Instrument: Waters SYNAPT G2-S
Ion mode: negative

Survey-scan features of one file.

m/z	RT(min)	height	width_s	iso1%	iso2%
101.024	4.86	5.3e2	4	-	-
291.091	4.86	5.1e2	33	-	-
503.147	4.86	4.9e2	4	-	-
471.162	4.86	4.6e2	5	50	-
409.153	4.86	4.1e2	5	-	-
257.175	4.86	4.0e2	4	-	-
254.140	4.86	3.9e2	5	-	-
525.127	4.86	3.2e2	6	-	-
660.251	4.86	3.0e2	4	-	-
565.026	4.86	2.4e2	9	-	-
323.161	4.88	1.7e3	5	-	-
515.087	4.88	1.5e3	14	35	-
353.034	4.88	1.4e3	19	-	-
210.077	4.88	1.2e3	5	-	-
439.160	4.88	9.5e2	4	-	-
119.034	4.88	7.2e2	5	-	-
557.139	4.88	6.0e2	4	-	-
393.160	4.88	4.5e2	6	-	-
242.140	4.88	4.4e2	13	-	-
431.142	4.88	3.3e2	4	-	-
463.155	4.88	3.0e2	7	-	-
474.127	4.88	2.8e2	5	-	-
479.202	4.88	2.5e2	6	-	-
161.045	4.88	2.5e2	5	-	-
375.018	4.88	2.2e2	14	-	-
557.297	4.88	2.2e2	5	-	-
219.139	4.90	9.1e2	5	-	-
283.062	4.90	3.6e2	5	-	-
224.092	4.90	3.3e2	4	-	-
493.170	4.90	2.9e2	5	-	-
331.117	4.91	5.6e2	7	-	-
459.094	4.91	5.1e2	10	-	-
299.057	4.91	3.0e2	16	-	-
273.171	4.93	2.4e3	6	16	-
444.188	4.93	9.8e2	5	-	-
308.111	4.93	7.2e2	5	-	-
204.067	4.93	6.4e2	6	-	-
370.984	4.93	4.1e2	12	-	-
199.133	4.93	4.0e2	8	-	-
258.039	4.93	3.1e2	11	-	-
243.123	4.95	3.7e3	6	15	-
361.151	4.95	3.2e3	5	-	-
429.213	4.95	1.0e3	7	-	-
391.104	4.95	8.4e2	6	-	-
417.214	4.95	4.6e2	9	-	-
289.165	4.95	4.5e2	5	-	-
415.197	4.95	4.1e2	5	-	-
266.143	4.95	3.1e2	7	-	-
123.044	4.95	3.1e2	5	-	-
183.101	4.95	2.9e2	8	-	-
399.166	4.95	2.6e2	9	-	-
579.116	4.95	2.5e2	22	-	-
137.097	4.95	2.2e2	6	-	-
221.079	4.98	2.9e3	5	12	-
199.097	4.98	2.2e3	6	19	-
223.061	4.98	2.0e3	5	-	-
283.050	4.98	7.0e2	6	-	-
245.043	4.98	5.0e2	6	-	-
363.203	4.98	5.0e2	5	-	-
237.054	4.98	3.8e2	5	-	-
385.150	4.98	3.7e2	6	-	-
369.155	4.98	3.4e2	9	-	-
225.056	4.98	2.6e2	20	-	-
237.112	4.98	2.3e2	10	-	-
389.181	4.98	2.3e2	10	-	-
385.187	4.99	2.3e3	6	28	-
268.155	4.99	2.2e3	5	14	-
246.078	4.99	5.3e2	5	-	-
759.253	4.99	3.4e2	7	-	-
455.190	4.99	2.6e2	6	-	-
147.045	4.99	2.5e2	13	-	-
215.107	5.01	2.7e3	6	19	-
327.085	5.01	1.1e3	6	-	-
379.048	5.01	3.7e2	8	-	-
435.223	5.01	3.3e2	13	-	-
227.108	5.03	1.2e3	3	-	-
409.149	5.03	1.2e3	5	-	-
245.118	5.03	8.8e2	4	-	-
515.085	5.03	6.7e2	9	-	-
457.078	5.03	4.9e2	7	-	-
407.194	5.03	3.6e2	8	-	-
284.150	5.04	2.0e3	5	13	-
347.187	5.04	1.2e3	5	-	-
393.158	5.04	7.6e2	5	-	-
483.105	5.04	7.2e2	6	-	-
286.166	5.04	5.6e2	7	-	-
203.082	5.04	4.2e2	50	-	-
337.037	5.04	3.8e2	20	-	-
285.134	5.04	3.6e2	7	-	-
251.129	5.04	2.8e2	5	-	-
315.181	5.04	2.5e2	29	-	-
256.155	5.06	2.5e3	6	20	-
197.081	5.06	6.8e2	4	-	-
359.171	5.06	6.2e2	5	-	-
461.071	5.06	6.1e2	11	-	-
525.271	5.06	4.4e2	5	-	-
219.065	5.06	3.3e2	5	-	-
241.050	5.06	2.9e2	31	-	-
145.930	5.06	2.7e2	6	-	-
323.137	5.08	1.2e3	5	-	-
288.182	5.08	8.9e2	5	-	-
373.096	5.08	8.6e2	4	-	-
320.155	5.08	7.3e2	5	-	-
225.113	5.08	3.0e2	7	-	-
153.091	5.08	3.0e2	4	-	-
270.049	5.10	1.6e3	31	13	-
461.074	5.10	8.0e2	11	-	-
347.208	5.10	6.5e2	10	-	-
387.113	5.10	6.3e2	8	-	-
262.111	5.10	5.3e2	17	-	-
427.198	5.10	4.6e2	9	-	-
236.093	5.10	4.4e2	33	-	-
306.135	5.10	3.8e2	6	-	-
201.113	5.10	3.0e2	9	-	-
285.171	5.10	2.2e2	11	-	-
380.148	5.11	2.9e2	10	-	-
265.145	5.13	1.2e3	9	-	-
543.046	5.13	5.2e2	29	-	-
289.165	5.13	5.0e2	7	-	-
558.139	5.13	3.4e2	37	-	-
425.185	5.13	3.4e2	10	-	-
445.078	5.13	2.8e2	11	-	-
206.082	5.13	2.6e2	8	-	-
295.131	5.13	2.3e2	23	-	-
451.160	5.16	1.3e3	8	-	-
305.064	5.16	4.3e2	6	-	-
477.140	5.16	4.0e2	5	33	-
497.074	5.16	2.9e2	8	-	-
333.158	5.16	2.7e2	6	-	-
280.976	5.16	2.3e2	14	-	-
379.143	5.18	1.5e3	10	-	-
240.124	5.18	1.3e3	6	-	-
503.123	5.18	1.0e3	8	19	-
448.219	5.18	1.0e3	6	-	-
193.035	5.18	7.3e2	10	-	-
361.186	5.18	6.5e2	8	-	-
221.079	5.18	6.0e2	11	-	-
243.160	5.18	5.5e2	4	-	-
357.154	5.18	2.4e2	6	-	-
452.197	5.19	3.4e3	4	28	12
199.098	5.19	2.0e3	7	-	-
155.107	5.19	1.4e3	8	-	-
550.165	5.19	3.2e2	5	-	-
695.168	5.19	2.3e2	14	-	-
603.128	5.19	2.2e2	4	-	-
391.198	5.21	1.5e3	5	29	-
320.155	5.21	7.3e2	6	-	-
379.014	5.21	5.7e2	18	-	-
200.130	5.21	4.8e2	4	-	-
336.030	5.21	4.6e2	10	-	-
395.174	5.21	4.5e2	3	-	-
581.146	5.21	3.9e2	5	-	-
196.097	5.21	3.1e2	17	-	-
513.130	5.21	2.9e2	12	-	-
295.155	5.21	2.9e2	11	-	-
130.087	5.21	2.7e2	8	-	-
191.111	5.21	2.2e2	6	-	-
557.134	5.23	9.6e2	39	-	-
157.087	5.23	7.4e2	4	-	-
527.047	5.23	7.3e2	21	-	-
443.193	5.23	5.3e2	4	-	-
371.172	5.23	3.5e2	6	-	-
281.140	5.23	2.4e2	5	-	-
475.089	5.24	7.7e2	6	-	-
284.151	5.26	2.7e3	5	16	-
355.140	5.26	2.0e3	4	-	-
334.133	5.26	8.8e2	8	-	-
547.017	5.26	8.1e2	34	33	-
435.223	5.26	6.3e2	6	-	-
162.023	5.26	3.4e2	10	-	-
399.167	5.26	3.3e2	6	-	-
134.893	5.26	2.3e2	13	-	-
456.158	5.28	1.5e3	25	24	9
373.187	5.28	1.1e3	7	-	-
435.227	5.28	8.5e2	7	-	-
417.216	5.28	2.7e2	8	-	-
554.126	5.28	2.6e2	10	-	-
286.165	5.28	2.2e2	4	-	-
473.146	5.30	2.1e3	6	26	-
245.139	5.30	9.1e2	6	-	-
256.155	5.30	6.6e2	8	-	-
299.186	5.30	2.9e2	7	-	-
252.945	5.30	2.7e2	13	-	-
339.109	5.31	8.9e2	6	35	-
270.135	5.31	6.4e2	8	-	-
282.135	5.31	4.5e2	6	-	-
598.130	5.31	2.4e2	9	-	-
207.947	5.31	2.2e2	19	-	-
266.140	5.34	1.7e3	7	21	-
263.129	5.34	9.7e2	5	-	-
259.097	5.34	6.4e2	5	-	-
186.930	5.34	2.8e2	22	-	-
347.186	5.34	2.5e2	9	-	-
417.211	5.34	2.5e2	15	-	-
232.874	5.34	2.4e2	19	-	-
499.168	5.34	2.4e2	7	-	-
306.062	5.36	6.2e2	6	-	-
254.102	5.36	5.8e2	5	-	-
110.033	5.36	3.3e2	29	-	-
260.874	5.36	3.3e2	14	-	-
255.160	5.36	2.9e2	9	-	-
475.085	5.36	2.8e2	7	-	-
433.115	5.38	2.1e3	5	24	-
513.188	5.38	5.3e2	5	-	-
323.079	5.38	4.9e2	4	-	-
267.123	5.38	4.3e2	11	-	-
157.123	5.38	3.5e2	5	-	-
463.256	5.38	3.3e2	6	-	-
899.222	5.38	3.1e2	5	84	-
531.081	5.38	2.5e2	4	-	-
471.092	5.39	2.7e3	6	22	-
569.059	5.39	2.2e3	6	20	-
336.026	5.39	1.9e3	20	-	-
571.038	5.39	4.3e2	8	-	-
487.062	5.39	4.0e2	6	-	-
785.138	5.39	3.0e2	7	-	-
473.074	5.41	2.3e3	6	20	-
255.055	5.41	9.7e2	4	-	-
585.028	5.41	6.9e2	4	-	-
253.144	5.41	6.6e2	6	-	-
783.126	5.41	4.1e2	5	59	-
591.041	5.41	3.4e2	6	-	-
191.020	5.41	3.2e2	33	-	-
533.064	5.41	2.6e2	8	-	-
593.023	5.41	2.3e2	8	-	-
109.029	5.43	2.8e3	60	-	-
297.041	5.43	9.8e2	7	-	-
527.044	5.43	6.4e2	10	-	-
495.054	5.43	4.3e2	6	-	-
513.066	5.43	4.0e2	8	-	-
341.028	5.43	3.8e2	6	-	-
299.056	5.43	3.6e2	14	-	-
441.175	5.43	3.2e2	3	-	-
644.987	5.43	3.2e2	10	-	-
311.150	5.43	2.6e2	6	-	-
237.055	5.43	2.4e2	4	-	-
171.102	5.43	2.3e2	25	-	-
199.097	5.44	3.2e3	5	16	-
221.080	5.44	2.3e3	5	-	-
201.113	5.44	2.1e3	5	12	-
319.047	5.44	7.5e2	5	-	-
243.123	5.44	5.9e2	5	-	-
375.181	5.44	3.8e2	4	-	-
260.989	5.44	3.2e2	22	-	-
461.144	5.44	2.7e2	6	-	-
137.097	5.44	2.5e2	5	-	-
439.162	5.46	2.0e3	5	19	-
473.146	5.46	1.7e3	5	32	-
135.008	5.46	1.7e3	62	-	-
439.069	5.46	4.5e2	7	-	-
254.857	5.46	4.2e2	21	-	-
571.113	5.46	4.0e2	8	-	-
330.841	5.46	3.2e2	37	-	-
211.098	5.46	2.9e2	4	-	-
285.171	5.46	2.6e2	11	-	-
113.024	5.48	9.7e2	6	-	-
337.017	5.48	8.0e2	12	-	-
527.086	5.48	7.5e2	10	-	-
149.024	5.48	6.6e2	6	-	-
377.182	5.48	4.6e2	8	-	-
351.053	5.48	3.1e2	6	-	-
530.075	5.48	2.8e2	12	-	-
248.899	5.48	2.7e2	19	-	-
528.049	5.48	2.4e2	8	-	-
410.128	5.50	2.4e3	9	22	-
180.912	5.50	9.0e2	30	-	-
695.178	5.50	8.9e2	11	-	-
527.039	5.50	5.7e2	8	-	-
454.973	5.50	3.5e2	12	-	-
350.009	5.50	3.0e2	8	-	-
248.989	5.50	2.7e2	10	-	-
401.146	5.50	2.7e2	4	-	-
313.166	5.50	2.4e2	11	-	-
387.166	5.52	1.9e3	7	15	-
273.170	5.52	6.3e2	4	-	-
315.103	5.52	4.0e2	15	-	-
337.024	5.54	6.2e2	21	-	-
415.196	5.54	5.0e2	6	-	-
453.960	5.54	4.9e2	19	-	-
290.106	5.54	3.6e2	8	-	-
366.038	5.54	3.2e2	14	-	-
247.838	5.54	3.0e2	16	-	-
301.129	5.56	4.3e3	7	-	-
242.140	5.56	1.9e3	5	-	-
116.035	5.56	9.1e2	4	-	-
270.135	5.56	6.4e2	4	-	-
218.997	5.56	4.1e2	12	-	-
511.057	5.56	3.2e2	19	-	-
696.179	5.56	3.2e2	15	-	-
333.578	5.56	3.0e2	15	-	-
268.155	5.56	2.8e2	8	-	-
321.044	5.56	2.3e2	16	-	-
462.965	5.58	5.3e2	11	-	-
453.176	5.58	3.4e2	3	-	-
333.709	5.58	3.1e2	22	-	-
259.996	5.58	2.9e2	33	-	-
253.605	5.58	2.3e2	8	-	-
365.033	5.59	1.5e3	15	-	-
224.047	5.59	1.3e3	16	-	-
196.098	5.59	1.2e3	4	-	-
559.114	5.59	6.6e2	8	26	-
285.077	5.59	4.8e2	15	-	-
301.072	5.59	3.4e2	5	-	-
413.181	5.59	2.5e2	4	-	-
421.116	5.59	2.4e2	17	-	-
514.928	5.59	2.3e2	14	-	-
497.077	5.61	1.3e3	13	26	-
459.094	5.61	1.0e3	5	21	-
454.956	5.61	7.7e2	6	-	-
447.129	5.61	7.7e2	3	-	-
271.061	5.61	3.9e2	16	-	-
333.031	5.61	3.6e2	17	-	-
519.058	5.61	2.5e2	6	-	-
712.081	5.61	2.3e2	16	-	-
689.005	5.63	1.6e3	11	47	-
267.066	5.63	1.1e3	5	-	-
195.045	5.63	1.0e3	17	-	-
355.119	5.63	9.6e2	4	-	-
254.140	5.63	5.9e2	4	-	-
262.112	5.63	5.5e2	10	-	-
362.164	5.63	5.4e2	12	-	-
563.048	5.63	5.3e2	6	-	-
777.116	5.63	5.3e2	4	-	-
232.875	5.63	4.2e2	21	-	-
333.700	5.63	3.5e2	11	-	-
333.639	5.63	3.0e2	11	-	-
704.981	5.63	3.0e2	11	-	-
572.908	5.63	2.6e2	17	-	-
638.141	5.63	2.5e2	11	-	-
452.957	5.64	3.4e3	16	-	-
351.018	5.64	3.4e3	15	15	-
166.087	5.64	1.4e3	4	-	-
343.118	5.64	1.2e3	4	-	-
175.024	5.64	9.8e2	7	-	-
404.171	5.64	8.3e2	4	-	-
325.141	5.64	8.1e2	4	-	-
299.188	5.64	7.0e2	8	-	-
415.189	5.64	6.5e2	9	-	-
252.043	5.64	6.3e2	8	-	-
541.067	5.64	6.0e2	5	-	-
208.053	5.64	5.4e2	16	-	-
433.114	5.64	4.6e2	6	-	-
333.661	5.64	3.9e2	11	-	-
333.645	5.64	3.9e2	16	-	-
333.739	5.64	3.7e2	15	-	-
333.692	5.64	3.3e2	8	-	-
468.933	5.64	3.2e2	18	-	-
360.113	5.64	3.0e2	12	-	-
333.508	5.64	2.6e2	11	-	-
373.129	5.66	2.2e3	5	25	-
349.187	5.66	1.4e3	3	-	-
223.040	5.66	1.3e3	18	-	-
280.120	5.66	4.4e2	7	-	-
337.007	5.66	4.3e2	11	-	-
498.081	5.66	2.6e2	12	-	-
180.057	5.66	2.5e2	14	-	-
221.079	5.68	2.5e3	5	-	-
507.152	5.68	1.9e3	6	-	-
541.030	5.68	1.5e3	26	29	-
783.125	5.68	1.2e3	6	-	-
445.245	5.68	1.0e3	4	-	-
209.060	5.68	9.2e2	14	-	-
445.077	5.68	8.2e2	6	-	-
395.172	5.68	7.2e2	8	-	-
479.104	5.68	7.0e2	6	-	-
273.077	5.68	6.8e2	9	-	-
471.094	5.68	6.3e2	6	-	-
197.061	5.68	4.3e2	12	-	-
475.088	5.68	3.8e2	6	-	-
245.013	5.68	3.7e2	29	-	-
333.551	5.68	2.6e2	10	-	-
333.588	5.68	2.4e2	10	-	-
285.135	5.71	2.1e3	5	-	-
547.077	5.71	1.5e3	7	25	-
225.055	5.71	1.2e3	16	-	-
381.102	5.71	9.5e2	8	22	-
215.002	5.71	7.9e2	14	-	-
241.145	5.71	7.4e2	5	-	-
352.023	5.71	5.9e2	10	-	-
527.051	5.71	5.6e2	17	-	-
535.055	5.71	4.1e2	25	-	-
367.014	5.71	3.7e2	15	-	-
333.724	5.71	3.4e2	15	-	-
373.182	5.71	3.0e2	8	-	-
315.181	5.71	2.8e2	19	-	-
333.609	5.71	2.8e2	19	-	-
230.140	5.71	2.6e2	6	-	-
353.015	5.71	2.4e2	13	-	-
457.208	5.71	2.2e2	7	-	-
463.124	5.72	2.5e3	6	-	-
349.202	5.72	1.7e3	5	-	-
371.133	5.72	1.2e3	10	-	-
385.151	5.72	1.2e3	5	-	-
507.116	5.72	1.1e3	6	-	-
269.139	5.72	7.4e2	6	-	-
318.063	5.72	6.1e2	7	-	-
196.052	5.72	4.8e2	17	-	-
364.181	5.72	3.2e2	10	-	-
333.625	5.72	3.2e2	16	-	-
441.175	5.72	2.8e2	7	-	-
